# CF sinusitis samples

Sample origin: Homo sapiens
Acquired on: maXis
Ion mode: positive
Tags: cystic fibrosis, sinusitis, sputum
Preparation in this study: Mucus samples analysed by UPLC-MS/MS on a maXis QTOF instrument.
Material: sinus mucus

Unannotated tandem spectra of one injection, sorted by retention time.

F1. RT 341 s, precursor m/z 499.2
[99.0,43]
[125.0,34]
[143.0,65]
[221.9,25]
[231.0,32]
[233.0,65]
[234.1,28]
[251.1,36]
[259.1,100]
[277.1,49]
[278.1,25]
[291.9,24]
[295.1,24]
[337.1,29]
[437.2,80]
[438.2,53]
[439.2,32]
[453.2,30]

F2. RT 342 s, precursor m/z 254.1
[118.0,45]
[135.1,100]
[136.1,39]
[139.0,38]
[142.0,49]
[145.0,38]
[149.9,45]
[156.1,40]
[185.9,38]
[204.5,43]
[204.9,45]
[209.1,42]
[214.3,42]
[215.4,39]
[221.9,40]
[230.9,41]
[231.4,42]
[234.9,59]

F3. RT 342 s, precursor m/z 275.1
[107.1,52]
[111.0,31]
[121.1,34]
[134.9,65]
[135.1,100]
[143.0,47]
[161.0,34]
[163.0,34]
[178.1,34]
[178.6,55]
[194.9,40]
[199.0,43]
[200.9,34]
[205.9,30]
[214.4,33]
[221.0,30]
[232.9,35]
[261.9,31]

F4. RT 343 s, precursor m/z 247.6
[99.0,56]
[105.0,34]
[107.1,100]
[111.0,56]
[119.1,65]
[123.0,33]
[135.1,63]
[136.1,51]
[138.0,33]
[141.0,46]
[146.0,33]
[157.0,36]
[159.1,37]
[182.9,66]
[190.0,34]
[213.9,37]
[224.4,35]
[229.1,34]

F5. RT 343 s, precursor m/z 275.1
[107.1,100]
[119.1,66]
[131.0,60]
[135.1,95]
[138.5,52]
[139.5,54]
[169.1,51]
[186.9,51]
[204.4,51]
[204.4,57]
[221.9,54]
[223.0,67]
[231.9,58]
[233.4,51]
[235.0,81]
[248.9,69]
[252.9,56]
[270.9,62]

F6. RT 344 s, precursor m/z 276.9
[91.1,45]
[107.1,40]
[116.9,58]
[119.1,41]
[134.9,72]
[135.1,75]
[153.0,66]
[162.9,97]
[164.9,49]
[171.0,41]
[171.0,45]
[180.9,100]
[191.5,40]
[193.0,43]
[203.9,89]
[212.0,48]
[223.0,42]
[235.0,42]

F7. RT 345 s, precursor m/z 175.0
[114.0,27]
[116.9,32]
[117.0,33]
[117.0,27]
[122.9,47]
[123.0,44]
[130.0,37]
[133.0,33]
[134.0,49]
[134.9,79]
[139.0,72]
[141.0,38]
[157.0,100]
[157.0,44]
[158.0,36]
[158.0,43]
[159.0,47]
[175.0,70]

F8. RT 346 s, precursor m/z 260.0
[116.4,28]
[125.0,22]
[132.9,28]
[165.4,29]
[174.4,24]
[182.9,24]
[194.1,23]
[200.0,33]
[200.9,100]
[206.9,32]
[216.9,62]
[218.9,52]
[230.9,24]
[233.4,25]
[236.9,47]
[238.9,23]
[254.9,23]
[255.0,39]

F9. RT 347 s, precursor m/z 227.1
[93.0,45]
[102.0,91]
[105.1,56]
[107.1,100]
[121.1,43]
[133.0,45]
[136.9,45]
[144.0,76]
[144.0,80]
[150.9,43]
[160.0,59]
[164.9,47]
[169.0,45]
[175.0,68]
[176.0,44]
[191.9,50]
[193.0,50]
[210.9,55]

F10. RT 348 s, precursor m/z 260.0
[101.0,21]
[113.0,22]
[117.5,23]
[132.1,22]
[134.9,22]
[136.1,22]
[173.0,24]
[192.9,25]
[193.1,23]
[195.9,23]
[198.9,51]
[200.9,51]
[216.9,34]
[218.9,62]
[234.9,43]
[236.9,100]
[238.0,34]
[255.0,29]

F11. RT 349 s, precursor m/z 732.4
[129.1,9]
[313.3,7]
[318.2,28]
[319.0,7]
[319.3,8]
[415.2,7]
[437.2,100]
[438.2,33]
[439.2,17]
[479.0,6]
[520.3,9]
[528.8,6]
[535.0,7]
[538.9,6]
[579.7,9]
[591.6,7]
[655.0,6]
[701.1,8]

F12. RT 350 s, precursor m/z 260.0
[116.0,22]
[123.1,27]
[125.0,23]
[134.0,22]
[135.0,23]
[155.9,22]
[158.9,27]
[173.1,22]
[198.9,49]
[200.9,59]
[202.0,23]
[216.9,23]
[218.9,45]
[234.9,28]
[236.9,100]
[241.4,22]
[253.0,38]
[255.0,25]

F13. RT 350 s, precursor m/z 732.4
[135.1,17]
[159.0,17]
[271.0,18]
[318.2,27]
[397.1,17]
[437.2,100]
[438.2,56]
[449.9,17]
[483.5,18]
[540.3,15]
[553.5,23]
[556.9,21]
[571.1,15]
[611.5,17]
[626.8,21]
[656.1,17]
[684.7,17]
[723.0,16]

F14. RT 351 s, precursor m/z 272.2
[99.0,11]
[107.1,6]
[114.9,8]
[115.0,6]
[119.0,8]
[135.1,11]
[154.1,8]
[159.1,21]
[168.9,6]
[172.1,24]
[173.1,8]
[184.1,13]
[185.1,9]
[186.1,13]
[194.9,7]
[200.1,6]
[232.1,7]
[272.2,100]

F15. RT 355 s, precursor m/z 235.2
[114.0,47]
[116.9,41]
[116.9,47]
[134.9,49]
[144.4,55]
[144.9,43]
[158.9,42]
[164.9,45]
[173.9,43]
[185.9,49]
[193.0,50]
[198.9,44]
[200.9,100]
[201.9,44]
[216.5,51]
[216.9,42]
[217.9,47]
[234.9,82]

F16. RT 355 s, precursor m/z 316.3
[124.0,26]
[181.0,27]
[194.0,25]
[198.5,24]
[199.0,26]
[212.9,46]
[220.9,27]
[227.0,28]
[227.9,22]
[230.9,24]
[231.1,22]
[235.9,24]
[258.9,28]
[293.9,27]
[298.3,64]
[298.4,21]
[298.9,46]
[316.3,100]

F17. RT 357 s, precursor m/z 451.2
[137.1,8]
[235.1,9]
[244.6,9]
[281.9,7]
[313.3,8]
[318.9,8]
[324.9,7]
[325.9,8]
[332.3,10]
[340.9,8]
[351.1,8]
[352.9,9]
[368.8,8]
[369.1,13]
[390.8,8]
[392.8,9]
[397.8,8]
[451.2,100]

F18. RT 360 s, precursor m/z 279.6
[108.1,40]
[113.0,38]
[129.5,45]
[137.1,38]
[138.5,100]
[138.7,39]
[139.1,32]
[140.5,36]
[157.5,75]
[161.1,45]
[163.1,35]
[166.5,32]
[183.9,33]
[184.1,52]
[193.0,40]
[228.4,32]
[233.0,33]
[256.6,39]

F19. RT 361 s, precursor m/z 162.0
[89.0,42]
[98.0,40]
[101.9,40]
[104.0,42]
[107.0,69]
[107.5,47]
[116.0,42]
[119.9,33]
[125.0,40]
[134.0,100]
[134.1,37]
[134.5,63]
[135.1,74]
[143.0,36]
[146.1,40]
[147.1,38]
[148.1,34]
[153.0,56]

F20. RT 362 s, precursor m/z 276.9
[134.9,81]
[153.0,58]
[191.9,53]
[192.9,60]
[194.9,55]
[194.9,100]
[199.0,55]
[212.9,63]
[212.9,57]
[215.0,63]
[228.9,62]
[233.0,57]
[234.9,60]
[235.0,51]
[237.0,57]
[238.4,54]
[269.9,64]
[272.9,57]

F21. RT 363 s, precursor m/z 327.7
[136.9,52]
[147.0,51]
[216.9,50]
[223.0,59]
[229.0,54]
[239.9,66]
[240.1,51]
[246.1,50]
[254.0,55]
[259.9,57]
[264.9,59]
[270.3,100]
[272.4,70]
[275.9,61]
[279.9,60]
[286.3,61]
[291.9,50]
[296.0,97]

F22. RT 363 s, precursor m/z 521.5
[184.1,100]
[208.0,57]
[272.4,46]
[329.9,42]
[344.3,41]
[396.0,42]
[425.0,53]
[427.8,39]
[432.8,47]
[442.5,40]
[442.9,55]
[451.5,42]
[474.8,62]
[480.5,48]
[499.1,40]
[502.2,42]
[507.5,42]
[521.3,75]

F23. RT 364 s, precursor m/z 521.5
[104.1,54]
[105.1,11]
[184.1,100]
[185.1,13]
[332.6,13]
[359.9,13]
[386.5,13]
[408.9,14]
[424.5,13]
[442.5,12]
[452.0,13]
[454.8,18]
[461.8,12]
[476.1,12]
[480.5,11]
[502.3,18]
[503.3,16]
[521.3,77]

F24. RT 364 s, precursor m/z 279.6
[104.1,37]
[113.0,40]
[120.5,71]
[129.5,29]
[138.5,31]
[142.5,26]
[147.5,37]
[148.5,67]
[157.5,100]
[162.9,31]
[181.0,36]
[183.9,27]
[184.1,52]
[194.9,32]
[211.0,31]
[213.9,30]
[231.9,26]
[242.6,35]

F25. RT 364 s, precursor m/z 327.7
[137.0,29]
[148.5,69]
[154.9,29]
[157.5,98]
[158.5,34]
[166.5,97]
[175.1,29]
[217.9,34]
[225.6,32]
[244.9,43]
[252.9,29]
[253.5,34]
[279.6,36]
[280.2,31]
[282.9,36]
[289.2,100]
[290.0,34]
[300.9,31]

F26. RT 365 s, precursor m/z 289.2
[105.1,31]
[111.5,30]
[113.0,31]
[125.0,25]
[136.9,100]
[138.5,26]
[154.9,39]
[165.5,32]
[175.0,27]
[197.9,40]
[204.9,29]
[210.9,31]
[210.9,33]
[213.0,28]
[222.9,34]
[223.9,27]
[242.9,29]
[246.9,29]

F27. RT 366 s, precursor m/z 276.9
[104.1,36]
[111.5,38]
[113.0,34]
[116.9,39]
[118.9,35]
[129.5,42]
[134.9,61]
[135.9,59]
[136.9,41]
[138.5,100]
[147.5,34]
[153.0,48]
[154.9,35]
[211.0,51]
[213.9,35]
[230.9,37]
[236.5,36]
[260.9,37]

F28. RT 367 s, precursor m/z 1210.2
[177.0,10]
[233.1,13]
[286.1,17]
[286.6,13]
[289.2,100]
[290.2,46]
[291.2,18]
[293.2,12]
[307.2,14]
[308.2,11]
[705.7,20]
[944.0,12]
[945.0,11]
[1030.7,12]
[1062.0,13]
[1071.8,11]
[1105.7,15]
[1156.6,12]

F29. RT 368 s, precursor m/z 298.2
[141.0,32]
[159.1,100]
[172.1,47]
[176.9,30]
[194.0,30]
[194.9,29]
[210.9,32]
[212.9,67]
[213.9,34]
[248.9,31]
[250.9,29]
[252.9,31]
[259.4,36]
[278.9,42]
[282.4,36]
[290.9,42]
[291.1,36]
[298.2,59]

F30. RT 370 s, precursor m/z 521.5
[147.0,100]
[184.1,44]
[267.1,35]
[292.5,33]
[313.3,72]
[370.1,37]
[388.9,37]
[404.9,31]
[423.7,35]
[425.0,31]
[426.8,32]
[442.5,45]
[459.2,96]
[460.3,85]
[473.3,31]
[497.2,40]
[518.3,71]
[519.3,58]

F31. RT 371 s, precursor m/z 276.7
[120.5,56]
[130.0,42]
[136.9,69]
[138.5,80]
[154.9,84]
[157.5,43]
[174.9,40]
[181.0,66]
[183.0,42]
[184.1,56]
[186.1,49]
[193.0,65]
[199.0,45]
[212.9,100]
[235.0,67]
[240.1,61]
[251.0,40]
[253.9,45]

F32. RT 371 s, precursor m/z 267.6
[111.5,58]
[118.9,39]
[120.5,31]
[125.0,44]
[129.5,68]
[136.9,75]
[138.5,100]
[154.9,42]
[163.0,22]
[174.9,26]
[181.0,22]
[181.0,18]
[184.1,94]
[193.0,35]
[211.0,20]
[229.0,24]
[230.9,28]
[240.1,26]

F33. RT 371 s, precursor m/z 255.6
[111.0,64]
[154.9,49]
[163.0,48]
[171.0,53]
[171.0,59]
[185.9,55]
[186.9,70]
[211.0,54]
[213.0,72]
[213.5,52]
[216.9,100]
[226.9,48]
[231.0,53]
[231.9,88]
[239.9,64]
[241.9,67]
[242.4,53]
[247.4,48]

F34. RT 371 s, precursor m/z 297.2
[95.1,57]
[125.0,52]
[136.9,88]
[138.5,56]
[139.0,54]
[154.9,54]
[157.5,100]
[166.1,49]
[181.1,49]
[184.1,63]
[186.9,60]
[211.0,98]
[214.9,57]
[232.9,79]
[238.0,70]
[240.1,99]
[262.3,58]
[272.0,66]

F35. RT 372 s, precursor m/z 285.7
[111.5,46]
[113.0,33]
[118.9,38]
[129.5,60]
[136.9,65]
[138.5,67]
[148.5,25]
[154.9,72]
[157.5,60]
[166.5,28]
[181.0,34]
[184.1,100]
[193.0,42]
[211.0,87]
[215.4,28]
[229.0,38]
[230.9,42]
[244.9,27]

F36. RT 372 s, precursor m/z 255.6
[98.0,36]
[102.0,36]
[115.0,35]
[136.9,39]
[154.0,35]
[154.9,37]
[166.5,38]
[172.9,34]
[177.0,38]
[193.0,100]
[204.9,35]
[209.0,37]
[211.0,37]
[229.0,39]
[230.9,42]
[231.9,34]
[234.9,49]
[253.0,87]

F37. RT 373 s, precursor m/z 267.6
[99.0,31]
[104.1,47]
[113.0,32]
[129.5,46]
[136.9,100]
[138.5,58]
[154.9,69]
[158.0,33]
[166.5,37]
[181.1,37]
[183.0,33]
[184.1,85]
[185.1,35]
[193.0,34]
[211.4,31]
[218.0,34]
[228.9,36]
[231.9,35]

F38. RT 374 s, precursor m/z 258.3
[118.9,42]
[125.0,55]
[125.9,52]
[147.4,45]
[159.9,54]
[185.9,54]
[195.9,42]
[198.9,93]
[199.4,62]
[200.9,100]
[201.9,52]
[212.9,61]
[213.9,58]
[216.9,57]
[218.9,60]
[234.9,64]
[237.0,81]
[253.0,70]

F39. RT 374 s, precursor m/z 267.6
[98.1,41]
[99.0,44]
[109.1,42]
[111.0,39]
[138.5,100]
[162.9,43]
[163.0,44]
[181.0,41]
[199.9,41]
[203.9,43]
[214.4,47]
[218.9,53]
[228.9,44]
[229.0,45]
[231.9,41]
[233.5,41]
[239.9,74]
[265.2,43]

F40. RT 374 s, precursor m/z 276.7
[129.0,45]
[134.9,100]
[171.0,37]
[173.0,37]
[182.9,38]
[189.9,41]
[206.4,42]
[209.1,38]
[218.9,36]
[232.9,72]
[236.0,36]
[237.0,35]
[237.9,35]
[238.9,41]
[262.7,49]
[262.9,37]
[265.1,35]
[271.9,46]

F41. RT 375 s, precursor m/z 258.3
[118.9,25]
[136.9,30]
[140.9,24]
[154.9,34]
[173.0,24]
[176.1,26]
[180.9,24]
[191.9,26]
[192.9,27]
[193.9,26]
[198.9,32]
[198.9,27]
[200.9,36]
[213.9,28]
[218.9,83]
[236.9,100]
[238.9,23]
[253.0,41]

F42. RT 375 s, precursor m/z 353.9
[136.9,61]
[138.5,55]
[159.5,48]
[177.5,47]
[217.9,62]
[237.0,48]
[252.9,50]
[258.6,52]
[264.9,58]
[267.7,48]
[269.1,61]
[276.6,100]
[285.6,88]
[295.2,61]
[311.9,48]
[318.9,65]
[319.4,55]
[331.2,48]

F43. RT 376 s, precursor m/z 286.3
[104.1,48]
[111.5,16]
[113.0,42]
[118.9,25]
[120.5,22]
[125.0,21]
[129.5,42]
[136.9,22]
[138.5,100]
[154.9,31]
[157.5,14]
[162.9,30]
[166.1,12]
[166.5,14]
[181.0,16]
[184.1,47]
[185.1,10]
[193.0,22]

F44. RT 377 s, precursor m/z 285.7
[104.1,18]
[111.5,11]
[113.0,24]
[120.5,29]
[129.5,22]
[131.0,9]
[138.5,33]
[147.5,10]
[148.5,22]
[157.5,100]
[162.9,10]
[166.5,66]
[167.0,9]
[181.0,15]
[184.1,89]
[193.0,17]
[211.0,11]
[224.1,10]

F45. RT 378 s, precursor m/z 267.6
[104.1,44]
[112.0,17]
[113.0,54]
[120.5,38]
[129.5,46]
[131.0,15]
[138.5,65]
[148.5,28]
[154.9,13]
[155.4,13]
[157.5,44]
[166.5,15]
[181.0,13]
[184.1,100]
[193.0,16]
[208.0,13]
[211.0,24]
[240.0,23]

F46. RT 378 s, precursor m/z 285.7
[104.1,35]
[113.0,14]
[120.5,26]
[129.5,29]
[131.0,15]
[138.5,42]
[139.0,11]
[148.5,29]
[157.5,100]
[160.5,10]
[166.5,74]
[167.0,10]
[184.1,52]
[193.0,14]
[198.9,11]
[239.9,10]
[262.9,12]
[267.7,18]

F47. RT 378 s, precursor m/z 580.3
[104.1,100]
[181.0,20]
[184.1,21]
[240.1,30]
[250.2,20]
[285.1,21]
[363.6,20]
[437.2,28]
[449.2,28]
[450.2,20]
[473.5,22]
[475.2,20]
[478.3,47]
[479.3,25]
[515.8,19]
[518.3,23]
[520.3,35]
[534.3,41]

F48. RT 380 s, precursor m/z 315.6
[113.0,32]
[129.5,39]
[157.5,100]
[160.0,31]
[166.5,68]
[193.0,33]
[214.9,34]
[215.9,33]
[219.9,31]
[229.0,37]
[247.6,33]
[254.4,33]
[260.9,41]
[263.4,35]
[264.0,36]
[269.9,34]
[276.6,42]
[313.2,33]

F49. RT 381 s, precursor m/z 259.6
[118.9,34]
[122.9,17]
[136.9,100]
[143.4,16]
[148.4,17]
[154.9,42]
[174.9,22]
[193.0,23]
[194.4,17]
[195.0,17]
[200.9,29]
[211.0,20]
[215.0,17]
[218.9,42]
[222.9,17]
[234.9,20]
[236.9,45]
[255.0,36]

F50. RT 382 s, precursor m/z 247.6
[111.0,38]
[117.0,44]
[127.0,44]
[131.0,44]
[140.9,39]
[142.0,41]
[164.1,48]
[172.9,39]
[173.9,41]
[174.0,45]
[183.9,39]
[186.1,41]
[192.0,54]
[200.9,100]
[216.4,51]
[232.9,39]
[234.0,45]
[235.9,38]

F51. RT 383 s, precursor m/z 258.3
[118.9,32]
[134.9,52]
[136.9,73]
[154.9,29]
[173.0,30]
[199.9,44]
[200.9,79]
[201.3,33]
[212.9,35]
[214.9,41]
[216.9,43]
[218.9,84]
[222.9,41]
[234.4,36]
[234.9,57]
[236.9,100]
[253.0,42]
[256.0,32]

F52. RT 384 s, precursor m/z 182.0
[102.0,77]
[104.0,36]
[107.0,54]
[115.0,36]
[116.9,50]
[119.1,36]
[125.0,40]
[126.0,33]
[134.0,99]
[134.9,64]
[140.0,37]
[141.0,92]
[143.0,46]
[153.0,100]
[159.0,45]
[171.0,34]
[177.0,65]
[179.9,34]

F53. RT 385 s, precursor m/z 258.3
[98.0,52]
[103.1,35]
[120.9,38]
[158.9,59]
[172.9,37]
[189.9,57]
[193.5,39]
[198.9,100]
[199.9,41]
[200.9,65]
[203.9,39]
[204.9,43]
[216.9,78]
[218.9,78]
[230.9,49]
[234.9,37]
[237.0,96]
[253.0,36]

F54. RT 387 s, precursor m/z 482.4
[104.1,85]
[105.1,24]
[121.1,24]
[125.0,26]
[184.1,100]
[189.1,23]
[224.9,24]
[240.1,38]
[241.1,31]
[266.3,24]
[313.3,24]
[327.2,24]
[339.3,26]
[398.2,26]
[409.2,26]
[410.4,28]
[443.5,23]
[480.4,26]

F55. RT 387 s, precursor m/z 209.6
[105.1,56]
[107.0,26]
[118.1,30]
[125.0,34]
[134.5,26]
[143.0,32]
[143.9,28]
[157.0,27]
[157.9,28]
[163.5,30]
[164.0,27]
[169.0,34]
[172.9,25]
[177.0,44]
[182.9,28]
[185.0,26]
[187.0,47]
[194.9,100]

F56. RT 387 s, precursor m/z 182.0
[89.0,33]
[105.1,46]
[116.9,77]
[122.0,36]
[125.0,38]
[126.5,48]
[134.0,37]
[134.9,40]
[136.9,38]
[139.0,48]
[141.0,55]
[143.0,43]
[143.0,32]
[145.9,49]
[151.0,49]
[174.0,44]
[176.0,45]
[177.0,100]

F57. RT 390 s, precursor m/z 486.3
[149.1,19]
[177.0,42]
[195.0,32]
[320.9,19]
[349.2,21]
[357.3,23]
[365.1,35]
[383.2,55]
[388.5,19]
[401.2,28]
[419.1,19]
[419.2,100]
[437.2,37]
[437.3,19]
[443.3,71]
[444.0,25]
[444.3,33]
[470.3,19]

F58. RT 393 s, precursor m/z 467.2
[199.0,57]
[200.0,10]
[224.9,16]
[243.0,84]
[263.1,12]
[292.3,11]
[311.1,47]
[311.3,14]
[312.1,13]
[313.1,17]
[355.1,100]
[356.1,11]
[370.9,10]
[380.3,13]
[391.3,10]
[419.2,13]
[428.8,11]
[467.2,45]

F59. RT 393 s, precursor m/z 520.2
[104.1,40]
[127.0,35]
[184.1,100]
[192.9,28]
[211.0,31]
[236.9,84]
[239.1,34]
[254.9,29]
[257.1,42]
[275.1,86]
[287.1,35]
[293.1,27]
[341.1,27]
[349.1,32]
[385.1,41]
[398.8,24]
[403.1,31]
[429.6,25]

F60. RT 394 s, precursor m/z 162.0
[98.0,49]
[104.0,47]
[116.0,54]
[116.9,47]
[117.0,38]
[118.1,27]
[120.1,45]
[122.1,32]
[122.9,52]
[134.0,100]
[134.9,53]
[139.0,31]
[141.0,39]
[145.1,65]
[147.1,31]
[148.1,47]
[149.1,47]
[153.0,49]

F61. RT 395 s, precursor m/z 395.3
[133.1,38]
[165.1,40]
[209.1,44]
[221.0,44]
[274.9,42]
[277.1,40]
[284.0,39]
[284.9,43]
[290.9,39]
[291.4,45]
[294.5,41]
[299.9,44]
[304.1,36]
[336.9,43]
[344.9,44]
[354.9,37]
[382.9,41]
[395.3,100]

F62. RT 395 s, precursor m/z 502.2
[101.0,36]
[144.9,42]
[145.0,39]
[174.9,90]
[211.0,53]
[236.9,42]
[239.1,93]
[255.0,100]
[257.1,61]
[273.9,36]
[275.1,87]
[283.2,35]
[293.1,73]
[300.9,40]
[305.1,41]
[319.0,37]
[367.1,69]
[448.8,35]

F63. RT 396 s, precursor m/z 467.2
[199.0,53]
[243.0,43]
[252.9,14]
[280.4,15]
[284.9,17]
[286.9,14]
[292.9,14]
[311.1,96]
[316.9,15]
[337.1,23]
[355.1,100]
[357.1,23]
[376.8,14]
[382.8,14]
[385.2,14]
[388.4,14]
[391.8,15]
[467.2,26]

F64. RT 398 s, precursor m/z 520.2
[133.1,82]
[163.0,64]
[184.1,84]
[211.0,74]
[236.9,68]
[275.1,83]
[283.2,82]
[317.8,66]
[367.5,70]
[378.9,82]
[386.5,93]
[395.5,100]
[396.8,75]
[398.9,86]
[426.8,78]
[456.8,67]
[462.9,74]
[517.4,76]

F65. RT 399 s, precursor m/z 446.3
[157.0,26]
[160.0,23]
[210.0,23]
[214.9,23]
[268.5,23]
[272.7,25]
[322.9,23]
[348.9,23]
[349.1,27]
[359.0,24]
[364.9,28]
[366.9,25]
[374.2,25]
[376.4,22]
[419.2,35]
[426.9,24]
[443.3,25]
[446.3,100]

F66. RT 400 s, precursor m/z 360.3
[136.9,87]
[144.9,56]
[204.1,58]
[222.4,69]
[236.9,60]
[256.9,85]
[261.9,58]
[266.9,62]
[290.9,81]
[291.4,66]
[291.9,60]
[292.9,100]
[317.0,62]
[318.0,59]
[320.9,57]
[323.2,69]
[336.0,59]
[339.2,61]

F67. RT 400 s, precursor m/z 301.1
[99.0,42]
[136.9,100]
[158.9,42]
[162.9,42]
[185.9,46]
[194.9,41]
[198.0,45]
[198.9,42]
[203.5,44]
[211.0,42]
[212.9,53]
[222.4,45]
[236.9,42]
[248.9,43]
[251.9,53]
[255.0,51]
[262.9,84]
[265.0,51]

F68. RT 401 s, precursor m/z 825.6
[225.5,41]
[234.9,41]
[283.2,27]
[293.1,30]
[575.3,48]
[618.7,35]
[684.2,47]
[700.7,38]
[707.2,40]
[713.2,27]
[714.0,34]
[724.7,31]
[731.1,35]
[742.8,29]
[758.8,29]
[777.0,27]
[822.6,27]
[825.6,100]

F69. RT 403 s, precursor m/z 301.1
[118.9,29]
[136.9,100]
[154.9,53]
[162.9,25]
[173.0,35]
[176.9,19]
[188.4,17]
[193.0,24]
[194.0,16]
[205.9,17]
[206.9,17]
[211.0,19]
[212.9,17]
[212.9,16]
[223.4,17]
[224.9,17]
[230.9,15]
[259.9,16]

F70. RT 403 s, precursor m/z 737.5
[184.1,14]
[433.3,11]
[456.8,12]
[503.3,10]
[508.9,11]
[509.3,13]
[534.3,9]
[554.8,8]
[564.8,10]
[605.3,11]
[608.8,11]
[615.4,10]
[618.8,10]
[623.7,8]
[627.8,8]
[634.7,9]
[640.7,15]
[737.5,100]

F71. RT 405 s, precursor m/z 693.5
[370.9,19]
[380.4,13]
[400.0,12]
[415.3,11]
[419.2,24]
[437.0,15]
[507.7,13]
[536.8,11]
[546.8,12]
[558.0,13]
[571.2,14]
[582.2,12]
[584.8,12]
[594.8,11]
[602.2,15]
[607.3,17]
[655.5,12]
[693.5,100]

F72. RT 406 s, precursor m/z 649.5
[120.1,29]
[147.0,22]
[228.1,15]
[235.1,22]
[257.2,16]
[284.0,18]
[352.9,16]
[378.8,21]
[488.3,24]
[496.2,15]
[534.2,20]
[542.2,17]
[570.8,16]
[587.2,23]
[604.2,20]
[605.3,20]
[633.1,20]
[649.5,100]

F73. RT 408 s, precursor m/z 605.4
[104.1,15]
[199.1,15]
[225.0,16]
[248.0,13]
[249.1,12]
[268.0,16]
[286.0,14]
[419.2,14]
[441.8,14]
[461.2,12]
[490.8,14]
[496.2,12]
[502.8,13]
[511.1,12]
[545.0,13]
[562.3,14]
[562.8,12]
[605.4,100]

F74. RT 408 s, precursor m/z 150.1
[91.1,4]
[118.1,5]
[120.1,23]
[134.1,52]
[135.1,100]
[136.1,13]
[150.1,13]
